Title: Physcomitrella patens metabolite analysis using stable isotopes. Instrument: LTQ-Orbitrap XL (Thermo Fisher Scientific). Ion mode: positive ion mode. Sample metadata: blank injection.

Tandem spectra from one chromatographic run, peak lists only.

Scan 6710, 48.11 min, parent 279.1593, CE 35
204.8661 100
149.0521 81
204.1617 15
265.0679 14
261.2884 13
221.0990 9
167.0058 7
205.8728 7
243.2355 6
223.1435 6
263.1998 5
95.1022 4

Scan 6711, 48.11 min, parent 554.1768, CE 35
371.1018 100
508.9762 89
535.5964 62
536.6092 34
491.2734 31
518.3573 25
497.9029 25
466.9542 22
505.2601 20
490.2471 20
512.9917 17
472.9582 14
519.3182 12
355.2045 10
537.3992 10
449.5269 9
407.0443 9
181.2340 9

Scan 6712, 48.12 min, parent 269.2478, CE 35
109.1143 100
251.2232 56
127.1601 53
191.1161 35
177.2190 28
207.1962 13
165.1712 11
225.0834 7
253.0316 6
111.0803 6
227.7744 6
121.0877 5
151.1106 4

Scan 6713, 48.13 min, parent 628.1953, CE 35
370.9048 100
610.7873 49
593.0172 44
355.1761 30
223.1175 30
207.0612 29
609.8708 27
445.0296 26
592.3943 25
547.3254 17
191.0221 12
609.1437 11
485.3575 10
415.4396 10
374.8890 9
392.7361 9
297.3235 9
546.2592 8

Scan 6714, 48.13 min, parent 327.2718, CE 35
309.2311 100
249.2602 13
281.2089 5
291.1156 5
213.2142 5

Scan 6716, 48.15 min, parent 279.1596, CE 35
204.7938 100
149.0112 68
204.1769 13
265.1364 7
205.9003 6
261.1335 6
223.1838 6
263.2168 4
221.1106 4

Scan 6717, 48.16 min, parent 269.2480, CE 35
233.2729 100
109.0574 72
123.1340 66
137.1115 40
251.2499 31
163.1944 19
191.2055 18
177.1713 18
149.1510 11
95.1257 10
165.1177 9
151.1351 7
99.1284 6
209.1363 5

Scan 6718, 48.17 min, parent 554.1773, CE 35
371.0560 100
536.4934 88
535.5413 44
491.3124 37
509.0165 25
518.6558 24
309.1836 13
191.1975 13
223.2390 12
267.0686 11
444.4614 11
500.3815 10
337.4191 10
480.1815 10
502.4164 9
537.4412 9
468.0637 9
525.1659 8

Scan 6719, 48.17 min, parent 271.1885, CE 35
253.1633 100
235.2338 19
225.2310 13
211.2458 12
269.0351 11
250.7340 11
212.9659 9
171.1186 8
112.9352 7
262.0552 7
197.1559 5
182.9703 4
254.2371 4

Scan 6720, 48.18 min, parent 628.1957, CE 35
370.9344 100
592.5989 50
610.1866 37
207.1802 34
444.9600 32
355.1113 29
609.1782 28
374.3506 27
223.0446 27
565.1789 16
470.1404 13
191.0142 12
595.3313 10
582.5709 10
591.3819 10
392.7289 9
611.1553 9
576.8646 9

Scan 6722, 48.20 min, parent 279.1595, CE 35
204.8531 100
149.0475 73
204.0935 11
265.1610 6
263.2564 6
205.9633 5
167.0222 5
223.2196 5
261.2731 4

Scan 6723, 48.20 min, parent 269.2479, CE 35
233.2303 100
109.0556 55
127.1530 36
137.1470 33
251.1981 25
149.1217 10
207.2515 6
225.1106 4
99.0537 4

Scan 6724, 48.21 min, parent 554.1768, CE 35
371.0189 100
536.3059 84
491.1513 80
509.3386 62
535.2302 45
508.2666 40
518.8111 35
523.1562 27
473.3635 23
451.4440 21
255.0027 20
378.4060 18
397.1827 18
433.4257 16
365.4502 15
533.7975 14
492.9689 14
537.3354 13

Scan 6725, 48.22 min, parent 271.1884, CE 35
253.2170 100
235.2900 43
213.1076 21
254.9561 14
225.0790 12
110.9327 10
250.8657 10
269.0542 10
187.1181 9
147.1189 7
229.2160 7
211.1897 6
215.2218 6
123.0907 6
137.0046 5
124.0718 5
250.0434 4
193.1984 4

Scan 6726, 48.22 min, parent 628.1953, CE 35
371.0472 100
609.7996 40
223.1016 33
445.0620 30
592.5431 26
355.1921 18
591.8043 14
375.3902 14
610.6182 13
267.1422 13
374.6556 11
207.0460 10
585.8796 8
618.8099 8
281.2446 7
546.2884 7
439.6895 7
593.2257 7

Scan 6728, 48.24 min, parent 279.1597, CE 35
204.8119 100
149.0426 50
263.3168 7
205.9759 5
261.1977 5
223.0360 4

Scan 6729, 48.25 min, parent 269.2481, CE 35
109.0917 100
123.1051 87
127.1404 56
251.2979 40
95.0363 20
149.1193 17
151.1846 13
165.1196 8
99.0745 7
225.1772 7
227.1035 6
211.1058 5
111.1171 5
193.1864 5
209.0266 4

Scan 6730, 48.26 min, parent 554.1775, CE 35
371.0280 100
535.4164 40
536.2860 30
491.2251 28
509.2417 23
518.8433 22
508.0768 18
473.2097 11
480.1435 9
462.9088 9
510.5082 8
527.4437 8
277.2455 7
494.2570 6
493.5601 6
313.1404 6
307.3756 5
344.7633 5

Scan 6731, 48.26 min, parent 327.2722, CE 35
309.2152 100
249.2354 9
213.1684 7
227.1195 7
291.1102 5
155.1556 5
215.1350 4

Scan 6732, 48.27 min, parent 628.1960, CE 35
371.1851 100
592.3580 89
445.0316 78
207.0948 50
355.0453 49
609.5526 40
223.1729 40
373.2178 28
375.2738 27
586.9811 22
501.4398 21
547.3659 20
267.1032 20
374.3725 20
579.3743 20
427.1994 19
415.0800 19
437.2174 17

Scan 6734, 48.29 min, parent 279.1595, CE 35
204.8939 100
149.0910 32
205.9399 5

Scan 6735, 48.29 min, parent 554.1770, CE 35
370.9421 100
536.2301 96
535.3193 50
491.5498 50
473.2700 42
508.0518 38
518.7501 31
508.9479 30
537.1901 17
490.7015 17
517.5806 13
516.5628 13
523.1780 12
330.2755 12
443.5132 12
466.4550 10
411.2271 10
526.4745 9

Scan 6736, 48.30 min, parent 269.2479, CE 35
233.2541 100
109.1014 72
123.1456 55
251.1270 41
137.0868 38
127.1409 35
191.1500 21
177.1907 19
151.1972 11
206.9801 9
95.0854 8
253.0810 7
135.1493 6
97.0293 5
225.1564 5
125.0402 5
181.0721 4

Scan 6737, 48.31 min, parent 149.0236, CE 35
121.0958 100
107.1353 18
132.9835 6
131.1725 4

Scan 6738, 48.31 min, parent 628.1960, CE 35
370.9902 100
592.5676 38
444.9609 31
609.5629 26
355.0995 25
223.1413 22
375.3181 15
582.5673 12
610.5175 11
207.1112 11
591.4196 11
564.2922 10
611.4705 9
545.7868 8
510.2546 8
309.3360 8
190.9255 8
568.4808 8

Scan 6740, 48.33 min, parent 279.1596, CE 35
204.9741 100
149.0750 29
205.9579 6

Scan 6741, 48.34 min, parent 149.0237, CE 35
121.0337 100
133.1038 8
93.0568 8

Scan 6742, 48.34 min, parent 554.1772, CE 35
536.3372 100
370.9913 84
535.3120 66
518.9256 65
509.4137 57
491.1649 50
473.4042 42
537.4464 34
381.3090 23
507.3893 16
448.0594 16
451.2345 14
519.5726 13
313.9894 13
526.1173 13
421.3185 12
508.1508 12
517.6909 12

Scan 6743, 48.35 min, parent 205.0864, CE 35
149.0211 100
187.2040 4

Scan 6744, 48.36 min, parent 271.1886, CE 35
253.2395 100
269.0200 28
250.7543 14
225.2845 13
235.1083 12
193.2138 11
254.9607 11
211.0112 10
175.0667 10
177.1595 10
147.0798 9
149.1118 8
165.1219 8
183.0176 6
133.1104 4

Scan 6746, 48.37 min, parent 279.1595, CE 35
204.8828 100
149.0381 21
205.9077 8

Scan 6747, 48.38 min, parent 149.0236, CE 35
121.1018 100
93.0062 9

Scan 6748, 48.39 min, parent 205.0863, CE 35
149.0370 100

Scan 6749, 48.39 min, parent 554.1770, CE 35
371.0938 100
536.3687 94
534.9673 55
491.3511 54
518.9548 51
509.2427 35
355.2158 18
490.2205 18
297.1738 18
420.4869 15
493.5815 15
522.5330 14
525.8579 12
424.2283 11
283.2778 10
507.8433 10
487.1293 9
537.1979 9

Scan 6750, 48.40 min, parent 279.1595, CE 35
205.9853 100
204.8354 40
265.2096 33
149.0820 17
150.0615 13
262.2423 7
263.2711 7
249.1440 6

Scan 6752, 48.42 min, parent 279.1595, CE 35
204.8823 100
149.0211 21
205.9603 4

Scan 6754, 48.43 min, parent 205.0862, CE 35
149.0823 100

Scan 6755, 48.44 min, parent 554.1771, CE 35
370.9522 100
536.3787 61
535.4778 57
518.7742 40
537.2669 28
509.1281 27
508.3694 22
491.4440 20
473.5537 19
487.4229 18
490.8100 18
504.9563 18
523.4493 14
534.2622 12
381.1414 12
297.0087 11
533.4880 10
341.2826 10

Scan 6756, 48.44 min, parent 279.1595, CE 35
206.0135 100
205.0203 45
265.1287 43
150.0244 14
149.0426 11
249.0972 8
262.1912 6
222.2310 5
263.2913 5

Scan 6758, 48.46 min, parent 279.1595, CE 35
204.8379 100
149.0004 23
205.9221 5

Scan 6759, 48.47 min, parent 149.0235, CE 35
121.0931 100
133.0416 8
131.0440 5

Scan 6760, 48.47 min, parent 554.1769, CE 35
370.9270 100
536.5673 87
535.6642 55
490.8568 50
518.7277 46
535.0572 41
508.3362 27
491.5362 20
463.4239 17
509.3707 17
517.3458 15
544.7029 15
537.4793 14
309.3346 14
505.2128 12
189.1628 12
473.3750 10
321.1214 10

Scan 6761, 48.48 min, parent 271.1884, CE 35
253.1046 100
235.1517 21
225.1592 20
269.0499 16
113.0358 13
213.2057 9
259.2449 8
109.0406 7
183.1192 6
215.1120 6
230.1312 6
211.0374 6
251.2975 6
227.2225 5
129.0213 5
254.1048 4

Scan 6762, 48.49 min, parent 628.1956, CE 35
370.9607 100
355.2299 30
592.3759 28
609.3125 27
444.7709 24
223.0008 24
207.1381 20
582.1878 15
610.1138 13
375.4581 12
569.6404 11
610.9138 11
574.6683 11
581.5020 11
299.2383 10
582.9832 9
428.7619 8
525.5427 8

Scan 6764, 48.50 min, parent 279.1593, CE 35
204.8765 100
149.0778 26
205.8898 8
261.1924 6
265.1022 5

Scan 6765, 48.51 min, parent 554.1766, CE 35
536.3268 100
535.2707 44
370.7808 40
509.3200 31
491.1172 22
519.0720 19
508.1830 18
523.4942 10
477.3747 9
449.3680 9
455.2557 8
324.1575 7
394.2126 6
445.3457 6
507.1922 6
518.0340 5
537.3237 5
372.2416 5

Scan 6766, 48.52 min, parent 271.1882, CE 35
253.1394 100
235.0773 17
254.9510 9
169.1414 9
193.2348 8
211.1831 8
225.0738 7
96.8855 6
269.1297 6
156.8228 6
259.1680 5
152.9770 5
94.1122 4

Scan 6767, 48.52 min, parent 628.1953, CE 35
370.9626 100
444.9171 54
223.1935 39
355.0809 38
207.0927 31
610.2679 28
592.5040 19
375.4553 18
267.1551 18
591.7883 14
565.4366 14
393.2599 9
388.7049 9
529.2745 7
564.1006 6
337.1550 6
609.1786 6
407.2449 6

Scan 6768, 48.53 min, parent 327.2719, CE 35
309.2988 100
227.2068 7
281.2905 6
213.1516 6

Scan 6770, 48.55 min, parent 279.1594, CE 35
204.8770 100
149.0578 30
265.0664 12
261.2279 10
205.9792 8
166.9801 4

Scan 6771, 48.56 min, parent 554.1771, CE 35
536.1937 100
371.0351 86
491.1978 57
472.9793 30
518.3137 29
450.2491 28
535.2297 25
508.6552 24
495.5983 24
509.3550 22
465.3669 18
431.2188 17
487.3581 17
539.1920 16
523.1360 15
519.0975 14
496.4942 12
507.7872 12

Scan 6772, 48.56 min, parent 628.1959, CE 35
370.9656 100
592.5542 33
223.0972 31
444.9158 26
355.0353 25
610.1543 24
609.4567 22
207.0975 21
591.6034 13
375.2223 11
267.3328 9
377.2594 9
596.6905 8
546.7341 7
565.1863 6
374.3505 6
537.3143 5
564.0491 5

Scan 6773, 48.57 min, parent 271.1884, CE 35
253.1674 100
269.0658 33
225.0235 18
234.9975 18
215.2065 12
259.1211 8
255.2366 8
201.1031 6
211.2075 6
259.8455 6
254.0781 6
95.0594 6
125.0570 5
123.1185 5
195.2401 4
214.1730 4

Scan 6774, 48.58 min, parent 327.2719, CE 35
309.1902 100
249.2492 8
213.1208 7
291.1466 6
227.2639 5
271.2230 5

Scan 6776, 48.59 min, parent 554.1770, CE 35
371.0522 100
536.3082 32
535.3655 23
518.5178 15
519.2326 7
534.2305 6
491.2924 4

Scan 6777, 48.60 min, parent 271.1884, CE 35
253.1507 100
269.1106 28
211.0648 14
225.2182 14
255.0347 13
183.0608 11
235.1425 10
253.7927 9
213.2081 8
256.0764 6
215.1439 6
113.0857 5
155.1004 5
96.9813 4
200.9332 4
153.1559 4

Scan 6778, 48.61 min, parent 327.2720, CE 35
309.2437 100
291.1908 7
281.1364 6
129.0067 4
227.1406 4

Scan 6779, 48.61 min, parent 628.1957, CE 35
370.9272 100
444.9126 53
223.2107 47
355.2042 46
609.7391 29
610.5441 25
592.2648 21
592.9391 21
429.2217 18
207.1731 18
267.0930 17
565.2617 15
191.1784 15
582.0194 10
529.5502 10
411.4851 10
576.9348 9
522.5953 9

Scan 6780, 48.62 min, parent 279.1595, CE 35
205.0384 100
149.0182 25
221.2736 15
261.1564 14
193.1273 10
167.1241 9
235.0409 9
243.2811 9
201.1780 8
95.0611 5

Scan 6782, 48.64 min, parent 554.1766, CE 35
370.9487 100
536.3093 29
535.2515 24
519.1697 12
518.5085 6
534.3049 5
